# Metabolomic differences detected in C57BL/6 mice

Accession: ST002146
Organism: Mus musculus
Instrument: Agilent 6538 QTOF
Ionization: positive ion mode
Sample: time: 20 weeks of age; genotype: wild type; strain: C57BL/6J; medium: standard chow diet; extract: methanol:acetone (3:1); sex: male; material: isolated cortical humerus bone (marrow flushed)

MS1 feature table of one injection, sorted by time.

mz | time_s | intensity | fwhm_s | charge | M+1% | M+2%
346.064 | 284 | 1.8e3 | 11 | - | - | -
838.522 | 284 | 1.6e3 | 23 | - | - | -
657.265 | 284 | 1.3e3 | 8 | - | - | -
315.094 | 284 | 1.3e3 | 12 | - | - | -
714.878 | 285 | 4.7e3 | 11 | 2 | 67 | -
770.503 | 285 | 3.7e3 | 8 | - | - | -
776.548 | 285 | 2.6e3 | 14 | - | - | -
836.509 | 285 | 2.5e3 | 14 | - | - | -
838.532 | 285 | 2.0e3 | 8 | - | - | -
184.089 | 287 | 7.8e3 | 7 | - | - | -
706.395 | 287 | 6.3e3 | 11 | 2 | 94 | -
230.155 | 287 | 4.7e3 | 10 | - | - | -
403.017 | 287 | 4.7e3 | 8 | - | - | -
482.139 | 287 | 3.7e3 | 10 | - | - | -
830.505 | 287 | 3.3e3 | 10 | 1 | 68 | -
387.044 | 287 | 3.2e3 | 10 | - | - | -
159.086 | 287 | 2.7e3 | 16 | - | - | -
698.404 | 287 | 2.7e3 | 8 | 2 | 63 | -
317.023 | 287 | 2.5e3 | 15 | - | - | -
210.194 | 287 | 2.4e3 | 10 | - | - | -
396.966 | 287 | 1.9e3 | 8 | - | - | -
254.244 | 287 | 1.4e3 | 14 | - | - | -
249.970 | 287 | 1.3e3 | 14 | - | - | -
146.056 | 288 | 6.8e3 | 18 | - | - | -
724.516 | 288 | 6.6e3 | 11 | 1 | 54 | 30
115.048 | 288 | 6.1e3 | 16 | - | - | -
231.164 | 288 | 5.1e3 | 15 | - | - | -
750.535 | 288 | 4.8e3 | 14 | 1 | 52 | -
160.127 | 288 | 4.4e3 | 10 | - | - | -
251.132 | 288 | 4.4e3 | 8 | - | - | -
810.492 | 288 | 4.1e3 | 8 | 1 | 55 | -
923.610 | 288 | 3.5e3 | 5 | - | - | -
454.164 | 288 | 2.8e3 | 16 | - | - | -
205.093 | 288 | 2.1e3 | 7 | - | - | -
746.501 | 288 | 2.0e3 | 11 | - | - | -
826.471 | 288 | 1.9e3 | 10 | - | - | -
410.135 | 288 | 1.8e3 | 12 | - | - | -
921.592 | 288 | 1.6e3 | 7 | - | - | -
879.588 | 288 | 1.6e3 | 5 | - | - | -
951.465 | 288 | 1.5e3 | 7 | - | - | -
852.481 | 288 | 1.5e3 | 15 | - | - | -
301.049 | 289 | 5.3e3 | 11 | - | - | -
323.033 | 289 | 5.0e3 | 18 | - | - | -
144.079 | 289 | 4.7e3 | 19 | - | - | -
326.210 | 289 | 4.2e3 | 12 | - | - | -
725.518 | 289 | 3.0e3 | 14 | 1 | 65 | -
752.547 | 289 | 2.8e3 | 15 | - | - | -
802.472 | 289 | 2.8e3 | 7 | - | - | -
432.115 | 289 | 2.7e3 | 7 | - | - | -
438.173 | 289 | 2.6e3 | 5 | - | - | -
696.420 | 289 | 1.9e3 | 11 | - | - | -
350.178 | 289 | 1.8e3 | 7 | - | - | -
113.105 | 291 | 7.8e3 | 19 | - | - | -
241.147 | 291 | 5.4e3 | 20 | 1 | 26 | -
812.513 | 291 | 5.2e3 | 18 | 1 | 56 | -
190.102 | 291 | 4.2e3 | 8 | - | - | -
378.207 | 291 | 4.0e3 | 12 | - | - | -
808.473 | 291 | 3.0e3 | 11 | 1 | 53 | -
828.482 | 291 | 2.1e3 | 8 | - | - | -
696.429 | 291 | 1.4e3 | 14 | - | - | -
326.028 | 291 | 1.3e3 | 11 | - | - | -
784.476 | 292 | 4.8e3 | 11 | 1 | 60 | -
378.200 | 292 | 4.8e3 | 12 | - | - | -
377.193 | 292 | 4.4e3 | 7 | - | - | -
370.235 | 292 | 4.1e3 | 10 | - | - | -
395.222 | 292 | 4.1e3 | 10 | - | - | -
762.492 | 292 | 3.5e3 | 14 | 1 | 55 | -
422.689 | 292 | 2.9e3 | 8 | - | - | -
283.066 | 292 | 2.8e3 | 19 | - | - | -
291.151 | 292 | 2.4e3 | 7 | - | - | -
403.206 | 292 | 2.2e3 | 10 | - | - | -
367.050 | 292 | 2.1e3 | 10 | - | - | -
597.268 | 292 | 1.9e3 | 25 | - | - | -
365.100 | 292 | 1.5e3 | 16 | - | - | -
211.047 | 292 | 1.4e3 | 16 | - | - | -
712.397 | 292 | 1.3e3 | 7 | - | - | -
453.164 | 293 | 6.8e3 | 34 | - | - | -
134.093 | 293 | 6.5e3 | 26 | - | - | -
740.517 | 293 | 5.9e3 | 15 | - | - | -
240.241 | 293 | 5.6e3 | 23 | - | - | -
348.007 | 293 | 4.6e3 | 30 | - | - | -
464.278 | 293 | 4.5e3 | 12 | - | - | -
158.114 | 293 | 3.1e3 | 12 | - | - | -
742.525 | 293 | 2.8e3 | 11 | 1 | 57 | -
641.296 | 293 | 2.6e3 | 16 | - | - | -
704.409 | 293 | 2.6e3 | 10 | - | - | -
736.396 | 293 | 2.6e3 | 11 | 2 | 47 | -
270.060 | 293 | 2.5e3 | 30 | - | - | -
227.042 | 293 | 2.5e3 | 18 | - | - | -
238.223 | 293 | 2.3e3 | 26 | - | - | -
299.037 | 293 | 2.3e3 | 16 | - | - | -
508.303 | 293 | 2.0e3 | 12 | - | - | -
221.123 | 293 | 1.8e3 | 5 | - | - | -
245.133 | 293 | 1.8e3 | 27 | - | - | -
385.260 | 293 | 1.7e3 | 8 | - | - | -
161.106 | 293 | 1.5e3 | 14 | - | - | -
181.128 | 293 | 1.2e3 | 8 | - | - | -
347.287 | 295 | 6.8e3 | 10 | - | - | -
744.545 | 295 | 5.2e3 | 7 | 1 | 41 | -
168.111 | 295 | 5.1e3 | 8 | - | - | -
217.103 | 295 | 3.9e3 | 48 | - | - | -
716.515 | 295 | 3.1e3 | 7 | - | - | -
268.268 | 295 | 3.1e3 | 11 | - | - | -
403.730 | 295 | 3.1e3 | 8 | - | - | -
738.493 | 295 | 2.3e3 | 11 | - | - | -
356.223 | 295 | 2.2e3 | 5 | - | - | -
233.146 | 295 | 2.0e3 | 11 | - | - | -
213.119 | 295 | 1.6e3 | 29 | - | - | -
392.943 | 295 | 1.6e3 | 10 | - | - | -
348.286 | 295 | 1.5e3 | 8 | - | - | -
187.102 | 295 | 1.5e3 | 19 | - | - | -
172.130 | 296 | 6.5e3 | 11 | - | - | -
521.331 | 296 | 6.4e3 | 8 | 1 | 48 | 54
153.086 | 296 | 6.2e3 | 10 | - | - | -
126.124 | 296 | 5.5e3 | 42 | - | - | -
201.226 | 296 | 5.4e3 | 10 | - | - | -
214.222 | 296 | 5.0e3 | 11 | - | - | -
145.166 | 296 | 4.8e3 | 11 | - | - | -
728.406 | 296 | 4.3e3 | 12 | 2 | 76 | -
441.323 | 296 | 3.4e3 | 10 | - | - | -
282.043 | 296 | 3.3e3 | 23 | - | - | -
156.135 | 296 | 3.3e3 | 11 | - | - | -
458.287 | 296 | 2.4e3 | 10 | - | - | -
139.910 | 296 | 2.0e3 | 18 | - | - | -
175.118 | 296 | 1.9e3 | 35 | - | - | -
729.908 | 296 | 1.6e3 | 10 | - | - | -
643.376 | 296 | 1.5e3 | 5 | - | - | -
230.155 | 297 | 7.1e3 | 7 | - | - | -
114.891 | 297 | 6.8e3 | 25 | - | - | -
360.998 | 297 | 6.0e3 | 12 | - | - | -
307.254 | 297 | 5.9e3 | 8 | - | - | -
720.421 | 297 | 5.1e3 | 11 | 2 | 81 | -
376.970 | 297 | 5.0e3 | 12 | - | - | -
271.960 | 297 | 4.5e3 | 12 | - | - | -
287.932 | 297 | 4.3e3 | 11 | - | - | -
405.017 | 297 | 3.4e3 | 10 | - | - | -
186.190 | 297 | 3.2e3 | 11 | - | - | -
383.031 | 297 | 2.8e3 | 19 | - | - | -
514.311 | 297 | 2.6e3 | 8 | - | - | -
460.262 | 297 | 2.4e3 | 34 | 1 | 49 | -
332.947 | 297 | 1.9e3 | 10 | - | - | -
458.295 | 297 | 1.8e3 | 12 | - | - | -
470.292 | 297 | 1.7e3 | 8 | - | - | -
223.140 | 297 | 1.7e3 | 12 | - | - | -
717.940 | 297 | 1.7e3 | 10 | - | - | -
179.149 | 297 | 1.7e3 | 10 | - | - | -
685.313 | 297 | 1.5e3 | 27 | - | - | -
567.990 | 297 | 1.4e3 | 5 | - | - | -
502.315 | 297 | 1.3e3 | 7 | - | - | -
114.088 | 299 | 4.5e3 | 34 | - | - | -
483.354 | 299 | 4.4e3 | 10 | - | - | -
245.950 | 299 | 4.1e3 | 11 | - | - | -
420.989 | 299 | 3.3e3 | 11 | - | - | -
186.195 | 299 | 2.7e3 | 14 | - | - | -
399.006 | 299 | 2.6e3 | 10 | - | - | -
142.082 | 299 | 2.6e3 | 15 | - | - | -
117.135 | 299 | 2.4e3 | 7 | - | - | -
487.323 | 299 | 2.1e3 | 7 | - | - | -
139.914 | 299 | 2.1e3 | 23 | - | - | -
436.965 | 299 | 1.8e3 | 5 | - | - | -
288.197 | 299 | 1.5e3 | 12 | - | - | -
523.963 | 299 | 1.3e3 | 8 | - | - | -
251.148 | 299 | 1.2e3 | 10 | - | - | -
355.043 | 300 | 5.9e3 | 11 | - | - | -
198.125 | 300 | 3.5e3 | 33 | - | - | -
157.105 | 300 | 2.7e3 | 8 | - | - | -
339.015 | 300 | 2.4e3 | 12 | - | - | -
525.293 | 300 | 2.0e3 | 10 | - | - | -
215.134 | 300 | 1.4e3 | 30 | - | - | -
563.251 | 300 | 1.2e3 | 10 | - | - | -
147.087 | 302 | 5.9e3 | 11 | - | - | -
195.972 | 302 | 4.8e3 | 11 | - | - | -
144.045 | 302 | 4.1e3 | 10 | - | - | -
530.343 | 302 | 3.2e3 | 7 | - | - | -
371.011 | 302 | 3.2e3 | 10 | - | - | -
363.023 | 302 | 3.0e3 | 5 | - | - | -
311.021 | 302 | 2.2e3 | 18 | - | - | -
547.279 | 302 | 2.0e3 | 14 | - | - | -
367.150 | 302 | 2.0e3 | 7 | - | - | -
109.081 | 302 | 1.8e3 | 18 | - | - | -
258.141 | 302 | 1.8e3 | 11 | - | - | -
368.978 | 302 | 1.6e3 | 10 | - | - | -
428.976 | 302 | 1.3e3 | 7 | - | - | -
494.249 | 302 | 1.1e3 | 5 | - | - | -
501.255 | 303 | 3.0e3 | 10 | - | - | -
868.544 | 303 | 2.2e3 | 11 | - | - | -
110.067 | 303 | 2.1e3 | 8 | - | - | -
168.151 | 303 | 2.0e3 | 18 | - | - | -
718.434 | 303 | 1.8e3 | 23 | 2 | 94 | -
796.503 | 303 | 1.5e3 | 16 | - | - | -
273.960 | 303 | 1.5e3 | 10 | - | - | -
140.103 | 303 | 1.5e3 | 10 | - | - | -
726.923 | 303 | 1.2e3 | 8 | - | - | -
160.132 | 304 | 3.5e3 | 14 | - | - | -
349.007 | 304 | 2.1e3 | 7 | - | - | -
602.370 | 304 | 1.3e3 | 8 | - | - | -
201.932 | 306 | 2.6e3 | 8 | - | - | -
341.023 | 306 | 2.4e3 | 11 | - | - | -
242.039 | 306 | 2.3e3 | 25 | - | - | -
158.092 | 306 | 1.8e3 | 5 | - | - | -
359.025 | 306 | 1.7e3 | 8 | - | - | -
165.985 | 307 | 7.6e3 | 15 | - | - | -
828.502 | 307 | 4.1e3 | 10 | - | - | -
406.123 | 307 | 3.1e3 | 11 | - | - | -
449.146 | 307 | 2.1e3 | 34 | - | - | -
488.229 | 307 | 1.9e3 | 11 | - | - | -
291.050 | 307 | 1.6e3 | 5 | - | - | -
882.515 | 307 | 1.5e3 | 18 | 1 | 54 | -
909.539 | 307 | 1.3e3 | 16 | - | - | -
742.430 | 308 | 4.0e3 | 10 | 2 | 70 | -
856.534 | 308 | 3.4e3 | 10 | 1 | 54 | -
266.068 | 308 | 2.3e3 | 22 | - | - | -
750.421 | 308 | 2.3e3 | 11 | 2 | 72 | -
173.199 | 308 | 1.9e3 | 10 | - | - | -
351.044 | 308 | 1.9e3 | 14 | - | - | -
729.345 | 308 | 1.5e3 | 10 | - | - | -
869.550 | 308 | 1.4e3 | 11 | - | - | -
739.949 | 308 | 1.3e3 | 8 | - | - | -
574.332 | 308 | 1.2e3 | 8 | - | - | -
126.089 | 310 | 5.2e3 | 30 | - | - | -
768.535 | 310 | 2.8e3 | 16 | 1 | 63 | -
307.028 | 310 | 2.1e3 | 11 | - | - | -
178.006 | 310 | 2.0e3 | 12 | - | - | -
345.010 | 310 | 1.8e3 | 12 | - | - | -
439.761 | 310 | 1.7e3 | 8 | - | - | -
880.500 | 310 | 1.7e3 | 27 | - | - | -
168.030 | 310 | 1.6e3 | 19 | - | - | -
596.232 | 310 | 1.6e3 | 7 | - | - | -
296.289 | 310 | 1.5e3 | 34 | - | - | -
142.119 | 310 | 1.5e3 | 11 | - | - | -
213.144 | 310 | 1.4e3 | 10 | - | - | -
310.052 | 311 | 5.2e3 | 33 | - | - | -
371.320 | 311 | 3.0e3 | 12 | - | - | -
580.256 | 311 | 2.5e3 | 10 | 1 | 53 | -
287.053 | 311 | 2.0e3 | 10 | - | - | -
227.158 | 311 | 1.4e3 | 22 | - | - | -
832.501 | 311 | 1.1e3 | 23 | - | - | -
558.268 | 311 | 1.1e3 | 10 | - | - | -
332.034 | 312 | 4.8e3 | 34 | - | - | -
471.122 | 312 | 2.3e3 | 27 | - | - | -
409.276 | 312 | 1.9e3 | 12 | - | - | -
211.993 | 312 | 1.9e3 | 25 | - | - | -
881.500 | 312 | 1.7e3 | 22 | - | - | -
393.302 | 312 | 1.7e3 | 12 | - | - | -
333.906 | 312 | 1.6e3 | 15 | - | - | -
365.100 | 312 | 1.3e3 | 5 | - | - | -
685.323 | 312 | 1.3e3 | 10 | - | - | -
240.235 | 314 | 4.0e3 | 19 | - | - | -
365.273 | 314 | 3.1e3 | 7 | - | - | -
381.243 | 314 | 3.0e3 | 14 | - | - | -
288.221 | 314 | 2.0e3 | 8 | - | - | -
382.963 | 314 | 1.7e3 | 7 | - | - | -
291.893 | 314 | 1.7e3 | 10 | - | - | -
364.987 | 314 | 1.5e3 | 10 | - | - | -
349.878 | 314 | 1.3e3 | 10 | - | - | -
884.527 | 314 | 1.1e3 | 18 | - | - | -
197.939 | 314 | 1.1e3 | 14 | - | - | -
299.121 | 315 | 4.3e3 | 11 | - | - | -
858.520 | 315 | 4.3e3 | 10 | 1 | 54 | -
343.294 | 315 | 3.4e3 | 11 | - | - | -
808.503 | 315 | 3.2e3 | 20 | 1 | 52 | 75
834.519 | 315 | 3.1e3 | 11 | - | - | -
424.944 | 315 | 2.4e3 | 7 | - | - | -
194.112 | 315 | 2.3e3 | 19 | - | - | -
840.562 | 315 | 2.0e3 | 26 | - | - | -
297.074 | 315 | 1.8e3 | 7 | - | - | -
554.282 | 315 | 1.6e3 | 12 | - | - | -
311.027 | 315 | 1.6e3 | 5 | - | - | -
321.105 | 315 | 1.6e3 | 23 | - | - | -
226.006 | 315 | 1.4e3 | 8 | - | - | -
440.921 | 315 | 1.2e3 | 11 | - | - | -
861.532 | 315 | 1.1e3 | 11 | - | - | -
837.536 | 317 | 7.3e3 | 23 | 1 | 60 | 24
166.128 | 317 | 7.2e3 | 94 | - | - | -
309.030 | 317 | 3.9e3 | 11 | - | - | -
366.990 | 317 | 3.6e3 | 10 | - | - | -
523.262 | 317 | 3.0e3 | 14 | - | - | -
397.250 | 317 | 3.0e3 | 12 | - | - | -
530.279 | 317 | 2.3e3 | 14 | - | - | -
305.872 | 317 | 2.2e3 | 12 | - | - | -
217.990 | 317 | 2.0e3 | 10 | - | - | -
104.954 | 317 | 1.7e3 | 41 | - | - | -
153.116 | 317 | 1.4e3 | 11 | - | - | -
335.904 | 317 | 1.3e3 | 8 | - | - | -
207.962 | 318 | 6.0e3 | 11 | - | - | -
812.533 | 318 | 5.4e3 | 19 | 1 | 50 | 35
343.287 | 318 | 4.1e3 | 11 | - | - | -
289.900 | 318 | 3.9e3 | 11 | - | - | -
287.902 | 318 | 3.4e3 | 11 | - | - | -
269.117 | 318 | 2.1e3 | 12 | - | - | -
590.285 | 318 | 2.1e3 | 7 | - | - | -
241.904 | 318 | 1.8e3 | 23 | - | - | -
476.193 | 318 | 1.6e3 | 5 | - | - | -
268.262 | 318 | 1.5e3 | 12 | - | - | -
196.070 | 318 | 1.4e3 | 12 | - | - | -
830.485 | 318 | 1.4e3 | 14 | - | - | -
132.099 | 319 | 4.7e3 | 19 | - | - | -
764.943 | 319 | 2.4e3 | 12 | - | - | -
199.985 | 319 | 2.4e3 | 31 | - | - | -
209.958 | 319 | 2.4e3 | 11 | - | - | -
340.034 | 319 | 1.8e3 | 7 | - | - | -
397.992 | 319 | 1.6e3 | 5 | - | - | -
303.874 | 319 | 1.5e3 | 12 | - | - | -
784.506 | 319 | 1.3e3 | 10 | - | - | -
296.044 | 321 | 3.8e3 | 18 | - | - | -
101.962 | 321 | 3.8e3 | 11 | - | - | -
220.059 | 321 | 2.9e3 | 42 | - | - | -
814.546 | 321 | 2.2e3 | 26 | 1 | 53 | -
365.293 | 321 | 1.3e3 | 5 | - | - | -
893.463 | 322 | 5.3e3 | 8 | 1 | 62 | 31
447.761 | 322 | 3.5e3 | 7 | 2 | 51 | -
439.251 | 322 | 3.0e3 | 8 | - | - | -
461.778 | 322 | 3.0e3 | 8 | 2 | 49 | -
872.531 | 322 | 2.5e3 | 10 | 1 | 48 | -
900.566 | 322 | 2.0e3 | 10 | - | - | -
142.082 | 322 | 1.3e3 | 19 | - | - | -
134.928 | 322 | 1.3e3 | 35 | - | - | -
788.534 | 323 | 4.1e3 | 23 | 1 | 45 | -
790.547 | 323 | 2.3e3 | 22 | 1 | 35 | -
298.040 | 323 | 1.8e3 | 19 | - | - | -
566.334 | 323 | 1.5e3 | 11 | - | - | -
568.305 | 323 | 1.1e3 | 8 | - | - | -
260.948 | 325 | 4.0e3 | 18 | - | - | -
174.952 | 325 | 1.5e3 | 26 | - | - | -
180.095 | 325 | 1.3e3 | 12 | - | - | -
417.045 | 325 | 1.2e3 | 10 | - | - | -
240.963 | 325 | 1.1e3 | 8 | - | - | -
262.946 | 326 | 3.4e3 | 15 | - | - | -
113.935 | 326 | 3.0e3 | 22 | - | - | -
159.003 | 326 | 3.0e3 | 19 | - | - | -
169.055 | 326 | 2.4e3 | 18 | - | - | -
449.138 | 326 | 2.0e3 | 14 | - | - | -
371.045 | 326 | 1.7e3 | 12 | - | - | -
359.084 | 326 | 1.6e3 | 12 | - | - | -
139.918 | 326 | 1.3e3 | 29 | - | - | -
177.019 | 327 | 6.1e3 | 30 | - | - | -
320.905 | 327 | 2.8e3 | 15 | - | - | -
318.908 | 327 | 2.6e3 | 19 | - | - | -
192.995 | 327 | 2.2e3 | 27 | - | - | -
182.052 | 327 | 1.8e3 | 15 | - | - | -
109.081 | 327 | 1.5e3 | 8 | - | - | -
336.880 | 327 | 1.3e3 | 10 | - | - | -
334.879 | 327 | 1.2e3 | 14 | - | - | -
264.024 | 329 | 1.5e3 | 41 | - | - | -
371.038 | 329 | 1.5e3 | 11 | - | - | -
181.939 | 329 | 1.4e3 | 19 | - | - | -
111.940 | 330 | 5.2e3 | 48 | - | - | -
545.279 | 330 | 2.5e3 | 10 | 2 | 43 | -
256.261 | 330 | 1.8e3 | 34 | - | - | -
135.102 | 330 | 1.6e3 | 23 | - | - | -
322.902 | 330 | 1.3e3 | 15 | - | - | -
122.903 | 332 | 6.4e3 | 29 | - | - | -
128.960 | 332 | 2.6e3 | 23 | - | - | -
308.114 | 332 | 1.7e3 | 16 | - | - | -
283.160 | 332 | 1.5e3 | 10 | - | - | -
464.308 | 333 | 7.9e3 | 12 | 1 | 32 | -
466.326 | 333 | 6.2e3 | 12 | 1 | 28 | -
233.082 | 333 | 1.7e3 | 15 | - | - | -
460.270 | 334 | 4.7e3 | 14 | - | - | -
112.050 | 334 | 2.8e3 | 23 | - | - | -
357.241 | 334 | 2.3e3 | 15 | - | - | -
235.163 | 334 | 1.5e3 | 14 | - | - | -
488.306 | 334 | 1.4e3 | 7 | - | - | -
176.025 | 334 | 1.4e3 | 12 | - | - | -
813.534 | 334 | 1.3e3 | 18 | - | - | -
268.770 | 334 | 1.2e3 | 11 | - | - | -
483.790 | 336 | 3.9e3 | 8 | - | - | -
937.487 | 336 | 3.4e3 | 8 | 1 | 70 | 27
462.294 | 336 | 2.3e3 | 14 | 1 | 38 | -
486.287 | 336 | 2.0e3 | 11 | - | - | -
944.589 | 336 | 1.6e3 | 7 | - | - | -
570.247 | 337 | 7.1e3 | 12 | 1 | 39 | -
385.267 | 337 | 5.4e3 | 14 | 1 | 26 | -
469.772 | 337 | 4.7e3 | 8 | 2 | 43 | -
480.742 | 337 | 3.2e3 | 10 | - | - | -
916.553 | 337 | 2.1e3 | 8 | 1 | 69 | -
361.269 | 337 | 1.8e3 | 12 | - | - | -
1521.956 | 337 | 1.2e3 | 45 | - | - | -
524.265 | 338 | 6.5e3 | 12 | 1 | 28 | -
564.242 | 338 | 2.1e3 | 11 | - | - | -
540.240 | 338 | 1.4e3 | 14 | - | - | -
531.320 | 338 | 1.3e3 | 10 | - | - | -
135.098 | 338 | 1.1e3 | 15 | - | - | -
240.095 | 340 | 3.7e3 | 12 | - | - | -
341.299 | 340 | 2.4e3 | 12 | - | - | -
628.206 | 340 | 1.9e3 | 12 | - | - | -
582.210 | 340 | 1.9e3 | 8 | - | - | -
546.246 | 340 | 1.7e3 | 10 | - | - | -
618.178 | 340 | 1.2e3 | 11 | - | - | -
520.268 | 340 | 1.2e3 | 11 | - | - | -
567.294 | 341 | 1.7e3 | 10 | 2 | 89 | -
640.169 | 341 | 1.1e3 | 5 | - | - | -
500.267 | 342 | 4.0e3 | 12 | 1 | 30 | -
468.303 | 342 | 1.6e3 | 5 | - | - | -
1221.973 | 342 | 1.3e3 | 57 | - | - | -
285.271 | 342 | 1.2e3 | 15 | - | - | -
476.269 | 344 | 5.7e3 | 12 | 1 | 23 | -
337.270 | 344 | 2.2e3 | 10 | - | - | -
538.237 | 344 | 1.1e3 | 8 | - | - | -
522.253 | 345 | 1.6e3 | 11 | - | - | -
